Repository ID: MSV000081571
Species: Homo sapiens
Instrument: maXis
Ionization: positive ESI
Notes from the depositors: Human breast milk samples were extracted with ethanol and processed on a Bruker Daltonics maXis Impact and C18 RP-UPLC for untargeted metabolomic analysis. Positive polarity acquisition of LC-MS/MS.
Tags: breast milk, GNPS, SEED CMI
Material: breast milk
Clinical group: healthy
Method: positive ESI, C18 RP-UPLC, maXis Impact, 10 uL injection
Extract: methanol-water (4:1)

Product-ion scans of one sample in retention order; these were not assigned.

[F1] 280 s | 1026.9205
101.0730:28 169.1337:35 183.1494:63 198.1271:40 211.1461:46 226.1185:100 226.1567:32 268.1652:47 340.1918:33 354.1773:57 367.2359:43 410.2447:40 436.2523:40 453.2473:62 566.3342:34 578.3289:29 584.3083:60 713.4059:37 751.9352:33 801.4744:33 826.4672:33 889.5070:33

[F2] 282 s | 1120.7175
169.0962:25 183.1487:42 211.1433:53 226.1185:100 233.1261:25 245.1298:20 268.1646:25 282.1819:26 318.1479:17 324.2295:19 340.1710:27 367.2344:25 410.2361:42 437.2199:20 453.2428:33 473.2436:24 566.3264:17 683.3799:17 1037.5494:33 1038.0413:22 1038.5605:17 1088.8534:19

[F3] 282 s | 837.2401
115.0869:26 120.0820:20 136.0747:37 183.1498:56 197.1289:21 198.1231:42 199.1088:21 211.1441:61 217.1338:22 226.1195:100 227.1013:33 233.1263:30 245.1269:34 261.1216:26 268.1632:35 282.1809:22 318.1441:19 340.1695:30 367.2329:25 410.2337:20 453.2485:22 578.2907:20

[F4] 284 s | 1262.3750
169.0991:34 183.1496:51 211.1468:43 226.1214:94 268.1659:75 282.1826:43 318.1460:50 340.1574:41 367.2379:43 410.2365:81 453.2462:47 465.2159:42 473.2427:39 480.3175:42 566.3284:45 578.2980:62 973.4998:36 973.9984:48 1071.5594:100 1072.0640:83 1072.5609:50 1073.0673:39

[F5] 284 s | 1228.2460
169.1340:24 183.1516:19 211.1439:33 226.1193:100 245.1259:22 260.1073:34 282.1816:21 323.1720:39 354.1806:25 388.1647:68 389.1628:20 436.2594:55 459.2366:19 487.2326:69 488.2370:24 511.2825:21 572.3239:20 624.3692:24 862.4797:25 922.4830:20 1143.6401:44 1144.6550:34

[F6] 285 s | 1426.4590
226.1189:63 260.1048:33 323.1726:22 327.1668:26 388.1632:78 426.2379:24 436.2558:56 487.2343:100 488.2366:31 511.2893:40 572.3245:22 672.3570:30 712.3541:30 716.8795:32 773.4227:23 773.9261:34 784.9434:29 862.4843:24 922.4795:59 923.4844:30 1143.6442:53 1144.6487:33

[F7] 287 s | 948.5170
110.0700:22 136.0743:18 183.1504:45 185.0909:40 199.1064:19 211.1440:46 217.1308:21 226.1191:65 245.1324:20 268.1299:100 268.1635:24 269.1307:19 286.1411:80 326.2052:25 340.1859:18 371.2292:50 381.2127:49 392.1972:18 399.2223:52 507.2207:30 845.4176:19 948.5189:42

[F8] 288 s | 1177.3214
183.1490:43 211.1435:81 217.1330:22 226.1186:100 245.1263:29 268.1629:43 282.1817:31 318.1432:29 340.1635:38 367.2332:46 410.2397:63 453.2454:37 465.2160:34 473.2410:26 566.3344:49 578.3062:47 621.8571:22 874.8149:23 973.5037:30 1071.5526:27 1072.0704:30 1072.5630:44

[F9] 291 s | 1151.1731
169.0959:28 169.1318:28 183.1499:80 211.1444:43 226.1185:100 244.1652:29 245.1267:31 261.1222:25 268.1658:44 282.1834:23 318.1418:35 340.1653:29 367.2312:24 410.2395:61 453.2467:46 465.2142:28 473.2363:31 566.3270:27 578.2966:24 584.3049:38 584.8060:23 788.4376:23

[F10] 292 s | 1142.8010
169.1322:17 183.1506:27 198.1269:17 211.1434:32 213.1245:18 226.1182:100 245.1309:21 268.1652:32 282.1766:24 324.2263:21 340.1649:21 410.2411:43 436.2560:26 453.2422:21 480.3143:23 549.3394:25 824.4669:47 825.4725:20 987.5361:22 988.5334:17 1051.5919:26 1052.5996:20

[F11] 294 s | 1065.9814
169.0954:19 183.1502:43 198.1225:21 204.0882:29 211.1430:73 226.1198:100 227.1007:16 227.1253:24 268.1652:16 323.1704:20 327.1669:17 366.1358:20 367.2300:26 410.2391:30 436.2547:22 453.2450:22 465.2146:17 473.2373:23 511.2913:16 578.3047:20 584.8049:17 942.4926:16

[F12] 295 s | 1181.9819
129.1025:20 169.1336:20 171.1529:18 183.1462:26 198.1233:26 211.1432:39 226.1196:100 245.1273:15 268.1646:22 282.1832:16 323.1716:18 327.1659:15 339.2020:15 341.1851:15 410.2363:28 436.2532:37 511.2874:15 566.3279:17 572.3265:14 624.3759:30 697.3675:14 1059.6129:26

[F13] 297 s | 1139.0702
169.0981:12 183.1509:38 197.1261:13 198.1197:12 211.1430:41 226.1186:100 227.1193:16 268.1633:13 323.1674:28 327.1682:12 339.2007:15 354.1776:16 410.2373:18 422.2405:12 436.2542:40 440.2469:16 470.2468:14 511.2860:28 598.3035:18 624.3714:13 946.5334:17 1059.6193:16

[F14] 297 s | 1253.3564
129.1009:15 183.1483:40 198.1233:13 211.1428:36 226.1185:100 228.1319:12 309.1557:12 323.1710:32 327.1660:19 339.2004:12 354.1784:12 408.2602:15 410.2430:15 436.2525:55 438.2334:53 470.2404:24 511.2869:18 598.2996:15 606.3549:12 624.3729:21 1059.6129:18 1060.6124:14

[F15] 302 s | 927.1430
110.0717:19 115.0862:15 183.1499:64 197.1291:13 198.1238:19 211.1440:44 226.1182:100 226.1559:18 227.1172:15 245.1307:12 282.1821:14 323.1719:27 327.1660:17 354.1765:29 396.2236:12 436.2555:18 453.2459:13 509.3076:12 511.2879:17 527.3178:19 624.3699:26 697.3688:19

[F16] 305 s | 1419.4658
86.0978:12 183.1496:25 211.1451:17 226.1179:100 227.1230:13 240.1051:9 268.1637:15 323.1711:24 327.1670:11 340.1706:10 399.2271:9 408.2583:17 410.2403:10 436.2552:48 437.2552:10 453.2404:11 470.2435:9 511.2851:27 598.2988:15 624.3793:18 1059.6284:17 1060.6147:12

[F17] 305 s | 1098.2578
183.1490:51 198.1252:13 211.1432:32 226.1188:100 226.1548:15 260.1058:12 282.1797:11 309.1550:13 323.1714:27 327.1667:22 339.2047:12 354.1748:17 426.2363:12 436.2535:26 453.2425:13 470.2410:12 507.2202:12 511.2860:23 598.3013:19 624.3727:22 697.3685:14 1059.6185:14

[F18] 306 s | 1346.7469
183.1467:33 211.1438:46 226.1185:95 286.1391:49 323.1727:34 325.1835:33 327.1631:29 366.2006:30 381.2107:30 436.2535:43 438.2338:86 439.2380:27 453.2419:31 494.2614:46 511.2867:29 565.2970:100 566.2985:31 624.3807:28 678.3847:40 785.4519:38 791.4633:37 1143.6487:38

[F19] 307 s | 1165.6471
183.1499:47 197.1273:16 198.1246:22 211.1429:63 213.1249:18 226.1187:100 226.1543:23 309.1568:18 323.1717:34 327.1636:32 354.1778:18 388.1605:19 436.2540:52 453.2464:19 470.2404:23 511.2828:30 598.3036:23 624.3756:24 697.3702:18 947.5367:17 1059.6204:22 1143.6558:22

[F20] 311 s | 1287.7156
183.1493:8 211.1446:7 213.1233:100 214.1272:15 226.1183:17 227.1191:4 268.1296:10 268.1665:4 286.1434:7 309.1565:4 327.1650:8 371.2272:5 381.2143:8 399.2232:5 422.2358:4 436.2528:11 511.2881:10 598.3060:5 624.3727:8 697.3688:4 1059.6158:8 1060.6034:5

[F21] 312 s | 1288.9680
211.1461:6 213.1232:100 214.1279:9 226.1183:27 245.1308:5 268.1297:6 286.1408:9 309.1547:5 323.1703:5 327.1662:6 339.1968:4 381.2149:7 399.2268:6 408.2632:5 422.2375:6 436.2553:15 480.3214:5 511.2860:10 566.3281:6 624.3693:11 1059.6194:9 1060.6093:5

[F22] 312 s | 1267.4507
169.0993:23 183.1495:30 211.1427:41 226.1174:100 244.1640:26 268.1661:41 323.1737:22 340.1714:26 367.2309:30 410.2408:39 437.2220:25 465.2137:22 480.3155:25 549.3411:30 566.3344:43 578.3010:22 584.3054:26 824.4732:43 825.4679:22 987.5297:28 988.5382:27 1167.6030:28

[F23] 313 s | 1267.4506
169.0970:29 183.1526:21 211.1435:52 226.1198:100 268.1643:38 318.1483:28 323.1734:23 340.1643:38 367.2348:36 410.2413:45 436.2548:35 453.2447:39 465.2092:20 549.3389:30 566.3295:55 578.2964:18 671.9020:19 824.4675:46 825.4726:26 987.5231:35 988.5289:19 1167.6140:23

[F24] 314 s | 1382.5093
169.0967:26 183.1471:30 211.1426:42 226.1173:91 268.1638:44 282.1813:27 367.2318:49 410.2385:60 460.2178:28 465.2106:33 473.2395:25 480.3170:48 566.3276:50 578.3004:28 682.3745:24 736.3607:39 1167.6151:41 1284.6954:30 1285.6957:29 1363.7272:100 1364.7299:66 1365.7318:25

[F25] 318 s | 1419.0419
136.0796:7 183.1439:9 211.1432:14 226.1168:27 227.1226:7 268.1283:16 323.1728:17 371.2254:11 381.2140:8 399.2234:8 415.2351:25 422.2380:7 436.2561:21 511.2879:9 533.3116:10 624.3657:10 662.4301:7 697.3687:8 737.4005:100 738.4014:31 739.4029:11 1059.6088:8

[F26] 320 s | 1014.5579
115.0874:16 169.1333:17 183.1480:33 197.1272:20 198.1219:15 211.1444:25 212.1467:17 217.1345:17 226.1186:100 229.1549:48 268.1646:24 282.1809:14 318.1433:14 323.1692:32 340.1661:23 436.2510:27 453.2437:32 465.2112:15 473.2398:17 598.3033:19 624.3700:34 697.3630:14

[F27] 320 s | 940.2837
115.0847:22 136.0745:19 169.1310:13 183.1498:42 198.1228:25 211.1453:45 217.1333:17 226.1178:100 227.1046:15 227.1212:14 261.1223:16 268.1646:14 318.1536:20 323.1732:16 354.1725:19 410.2430:14 437.2104:18 453.2447:16 550.3427:14 578.2947:14 624.3674:29 862.4832:14

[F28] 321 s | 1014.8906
110.0705:15 169.1311:22 183.1510:23 198.1248:20 211.1427:22 217.1331:13 226.1187:100 229.1548:32 323.1700:28 324.2336:13 339.1977:14 344.1911:13 354.1761:22 436.2532:32 453.2463:14 470.2484:12 473.2404:17 507.2253:17 566.3263:23 578.2997:12 624.3777:14 946.5323:11

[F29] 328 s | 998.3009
101.0723:17 110.0736:17 183.1501:34 211.1440:28 212.1370:15 226.1179:100 226.1509:15 268.1314:24 268.1647:12 280.1676:16 286.1405:23 323.1751:30 324.1785:15 327.1651:17 339.2015:14 354.1765:18 381.2148:15 388.1692:12 436.2560:22 507.2227:14 511.2876:16 552.3121:13

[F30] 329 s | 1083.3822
115.0863:21 120.0817:19 169.1351:35 183.1495:50 195.0766:19 197.1272:20 198.1211:20 199.1425:17 200.1400:19 211.1440:38 226.1178:100 227.1195:18 286.1368:31 323.1691:45 327.1675:18 339.2034:20 354.1782:32 382.2577:17 436.2520:19 624.3726:26 666.3574:20 862.4723:17

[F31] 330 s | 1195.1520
169.1306:20 183.1487:36 211.1473:24 213.1241:24 226.1187:100 227.1161:16 268.1257:16 323.1687:31 325.2083:14 354.1719:18 381.2108:21 399.2231:25 436.2545:39 438.3040:15 511.2931:26 598.2978:20 606.3587:15 624.3636:19 650.4007:15 946.5516:20 968.5522:15 1143.6506:19

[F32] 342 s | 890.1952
110.0759:10 120.0824:18 183.1487:17 199.1119:9 211.1422:10 226.1170:17 269.1718:100 270.1761:11 282.1898:10 323.1686:10 325.1851:10 327.1559:11 389.2277:9 436.2579:16 476.2511:14 570.3063:9 572.3344:10 578.3218:10 642.3508:9 644.0100:42 663.3806:13 825.4237:9

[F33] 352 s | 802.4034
86.0933:5 111.0711:6 131.1185:5 171.1537:5 187.0359:5 211.1463:5 213.1840:5 220.0367:48 239.1163:6 275.1781:7 304.0543:6 337.2745:100 338.2753:16 348.0357:5 379.2231:4 523.6658:5 556.3151:5 557.3030:4 558.3182:5 572.8906:5 584.3297:5 633.8515:5

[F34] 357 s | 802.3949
152.0724:14 170.0829:7 220.0383:17 294.0706:9 298.1877:7 335.2580:7 337.2744:100 338.2707:16 350.1434:8 365.1342:7 461.0105:7 478.2895:8 538.2957:26 556.3016:77 557.3016:27 569.3100:6 586.3149:16 587.3157:9 604.3233:30 605.3307:12 766.3708:13 802.3876:12

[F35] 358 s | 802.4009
122.0628:10 140.0681:6 145.0500:5 152.0726:11 170.0777:7 184.0691:6 188.0954:7 220.0358:10 294.0738:7 324.0890:10 337.2719:100 338.2827:12 538.2878:17 539.2966:5 556.3029:87 557.3093:22 586.3141:27 587.3039:8 604.3290:4 605.3238:6 784.4011:5 802.4050:6

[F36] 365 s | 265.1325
211.1035:19 229.1129:18 247.1218:56 248.1240:10 265.1315:100

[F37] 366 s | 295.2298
110.1010:6 119.0869:6 121.0655:16 123.0782:7 134.9995:8 164.9887:7 199.0409:6 211.0980:40 211.1450:5 229.1125:34 247.1200:35 248.1172:9 263.0853:6 265.0595:6 265.1333:100 266.1331:10 267.1201:5 276.1567:6 283.1430:9 284.1466:17 293.1622:8 293.2170:15

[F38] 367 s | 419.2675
211.1009:13 229.1101:22 247.1211:56 248.1254:6 265.1324:100 266.1340:10 283.1430:14

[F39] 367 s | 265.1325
211.0995:24 212.1016:5 229.1128:22 230.1143:3 247.1216:65 248.1209:8 265.1319:100

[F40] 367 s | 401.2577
211.1015:14 229.1106:21 247.1221:69 248.1224:7 249.1539:7 265.1324:100 266.1371:7 283.1440:14

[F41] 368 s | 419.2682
211.1012:8 229.1120:19 247.1217:60 265.1319:100 266.1340:7 283.1442:13

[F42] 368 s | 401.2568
211.1004:14 212.1051:5 229.1112:21 247.0868:5 247.1220:69 248.1245:8 249.1563:5 265.1329:100 266.1350:10 267.1337:6 283.1428:11

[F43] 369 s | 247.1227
123.0950:11 143.0309:13 146.0930:10 151.0321:11 155.0630:10 167.0670:10 185.0487:11 198.0389:11 201.0099:10 211.1019:12 229.1121:23 230.1139:18 237.0704:10 247.1210:100

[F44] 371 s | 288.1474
99.0921:6 114.0670:7 134.9831:5 151.0268:5 153.0221:8 164.9776:5 175.0303:5 187.0566:5 211.0987:18 229.1168:22 230.1136:5 233.0344:5 233.0648:5 247.1222:80 248.1249:12 249.1873:5 251.1564:6 260.1990:5 265.1318:100 266.1361:5 269.0477:5 283.1498:9

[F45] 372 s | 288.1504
116.9987:7 118.9143:7 119.0110:5 144.0916:5 160.1110:6 164.0327:7 176.9868:7 183.0877:5 184.1117:11 190.9657:9 211.1035:41 212.1024:6 213.0110:7 229.1144:29 247.1222:73 248.1232:15 250.9169:6 265.1322:100 266.1353:14 269.1305:7 282.1066:8 288.1471:6

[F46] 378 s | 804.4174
125.1299:5 140.0699:12 146.9792:5 152.0706:9 170.0815:8 188.0891:10 220.0386:5 226.1234:6 265.2499:8 294.0726:7 339.2898:100 340.2936:23 386.1618:7 454.1590:5 462.2997:6 540.2990:23 541.3096:9 542.3004:5 558.3179:74 559.3255:33 560.3487:6 588.3260:8

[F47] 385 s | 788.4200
122.0585:31 140.0712:10 152.0716:15 184.0720:43 188.0991:10 220.0330:25 276.0622:18 404.1509:6 418.3239:8 437.2049:6 464.3161:9 542.3240:100 543.3290:45 544.3370:7 572.3265:21 577.3123:8 603.5432:23 604.5320:12 605.5420:7 606.5418:6 752.4005:8 788.4241:7

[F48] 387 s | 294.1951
95.0870:5 109.1006:7 112.0273:11 112.9913:6 131.0022:31 149.0112:44 167.0231:41 219.1977:5 223.0461:8 224.0561:5 239.1317:31 257.1416:38 257.2115:6 258.1475:9 258.2163:6 275.1537:100 276.1561:13

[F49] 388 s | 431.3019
112.0287:27 131.0019:44 149.0136:47 167.0228:84 183.1736:8 185.0338:13 203.1114:45 223.0495:96 224.0570:8 239.1325:27 257.1447:31 257.2103:15 275.1519:100 276.1558:11 293.1618:48 294.1926:30 294.7003:13 311.1720:8 331.1793:83 332.1829:10 349.1906:94 350.1948:18

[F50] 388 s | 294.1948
82.9909:9 86.9790:6 104.9872:8 110.1072:6 116.9870:6 119.0007:10 119.0898:6 121.0324:6 131.0008:47 144.9589:6 149.0126:39 149.0707:6 153.0052:7 167.0224:58 172.0372:6 223.0427:11 224.0536:6 239.1294:19 257.1439:42 257.2067:6 258.1476:11 275.1518:100

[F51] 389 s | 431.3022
98.9832:7 131.0026:27 149.0135:21 167.0239:46 185.0706:8 203.1132:25 212.1175:9 212.9811:8 223.0476:46 239.1299:20 257.1462:13 275.1516:100 276.1548:9 293.1639:30 294.1935:12 297.2174:9 313.1668:10 331.1780:56 331.2538:8 349.1934:49 363.0292:7 365.1178:7

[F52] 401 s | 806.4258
134.0605:6 135.0622:6 140.0703:14 152.0708:26 188.0915:6 220.0375:6 250.0468:8 294.0808:9 341.3055:85 342.3047:27 350.1385:7 368.1695:10 488.2954:6 542.3123:14 543.3279:10 560.3365:100 561.3358:41 562.3488:10 572.3256:6 590.3520:13 608.3531:13 806.4362:19

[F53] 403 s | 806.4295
140.0723:8 152.0703:12 220.0337:11 294.0785:11 323.2197:4 341.3042:100 342.3093:21 350.1440:8 416.9401:4 461.7600:4 542.3233:23 543.3254:9 560.3362:53 561.3383:18 572.3323:8 590.3419:11 592.6511:5 608.3599:14 661.3131:5 696.6678:5 770.4100:10 806.4178:8

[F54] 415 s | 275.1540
99.0465:1 103.0538:1 110.9935:2 122.0351:2 129.9906:2 158.0693:1 165.0023:1 166.0109:1 174.0997:1 179.1655:2 194.9469:1 223.1536:2 225.1305:1 239.1317:15 240.1384:2 241.1660:2 255.1853:1 257.1420:27 258.1425:3 260.1740:1 273.1465:1 275.1527:100

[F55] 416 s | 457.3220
239.1328:11 257.1420:30 275.1533:100 276.1556:11 277.1853:5 293.1630:44 311.1738:6

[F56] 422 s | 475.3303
239.1312:6 257.1440:15 275.1523:100 276.1573:17 293.1628:45 311.1678:6

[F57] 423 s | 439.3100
239.1328:14 257.1418:20 275.1527:100 276.1578:8 293.1636:46 294.1700:5

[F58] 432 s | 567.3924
263.1999:4 265.1490:12 267.1637:11 283.1606:21 284.1625:5 285.1742:14 286.1682:4 301.1708:36 302.1829:9 303.1850:100 304.1928:12 305.1758:4 321.1950:17 322.1997:4 323.1986:4 324.1878:4 339.2066:6 342.2174:4 359.2137:8 567.3900:20

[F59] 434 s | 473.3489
112.0295:18 131.0016:22 149.0121:26 167.0229:39 211.2052:8 217.1266:61 223.0480:78 226.1308:7 267.1632:26 285.1727:39 285.2413:10 286.1783:10 303.1843:100 304.1865:17 321.1931:16 322.2246:58 322.7302:20 359.2102:60 360.2146:17 377.2218:49 378.2202:15 473.3549:8

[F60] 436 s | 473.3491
112.0290:11 131.0030:22 149.0130:30 167.0222:35 211.2080:7 217.1265:33 218.1323:7 223.0494:47 226.1300:11 267.1640:18 268.1660:9 285.1734:23 303.1845:100 304.1864:19 321.1957:22 322.2285:33 322.7287:18 323.2326:7 359.2096:51 360.2106:7 377.2197:39 473.3493:14
